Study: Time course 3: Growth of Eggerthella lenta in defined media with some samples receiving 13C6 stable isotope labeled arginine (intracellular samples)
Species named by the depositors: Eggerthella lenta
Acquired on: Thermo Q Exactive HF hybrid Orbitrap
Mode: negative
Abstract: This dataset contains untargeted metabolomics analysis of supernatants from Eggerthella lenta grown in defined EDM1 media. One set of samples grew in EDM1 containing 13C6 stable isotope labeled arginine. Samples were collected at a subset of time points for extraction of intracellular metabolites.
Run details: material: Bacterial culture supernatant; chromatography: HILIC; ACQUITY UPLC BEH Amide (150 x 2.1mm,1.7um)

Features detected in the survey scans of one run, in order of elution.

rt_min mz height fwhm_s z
2.57 131.0543 1.7e4 20 -
2.57 341.0082 1.5e4 7 -
2.57 187.9080 1.5e4 12 -
2.57 223.9002 1.4e4 32 -
2.58 103.0401 2.3e5 11 1
2.58 129.0558 2.0e5 14 -
2.58 355.0762 1.9e5 7 1
2.58 131.0350 7.6e4 10 -
2.58 325.0446 3.8e4 6 -
2.58 391.1184 2.5e4 6 -
2.58 183.8981 2.3e4 20 -
2.58 401.9252 2.1e4 6 -
2.58 125.0357 2.1e4 5 -
2.58 386.0059 2.0e4 7 -
2.58 71.7739 1.8e4 6 -
2.58 290.8540 1.7e4 35 -
2.59 135.0106 9.2e4 4 -
2.59 71.7726 2.0e4 7 -
2.59 403.9219 1.6e4 6 -
2.61 90.9875 5.1e4 10 -
2.61 134.0141 2.5e4 5 -
2.61 212.0177 2.4e4 21 -
2.61 382.0113 1.7e4 6 -
2.61 287.0702 1.5e4 4 -
2.61 399.0835 1.4e4 3 -
2.62 188.0752 8.2e4 16 -
2.62 348.0858 6.2e4 7 -
2.62 313.0849 2.4e4 5 -
2.62 182.9195 1.6e4 21 -
2.62 136.8942 1.6e4 7 -
2.63 267.0796 1.6e4 7 -
2.64 231.9968 1.5e4 25 -
2.64 223.9085 1.5e4 19 -
2.64 231.8707 1.4e4 22 -
2.65 91.0197 5.1e4 15 -
2.65 90.9886 3.5e4 4 -
2.65 132.0156 2.3e4 4 -
2.66 61.9798 3.0e4 4 -
2.66 61.9896 2.8e4 10 -
2.68 91.0001 2.2e4 12 -
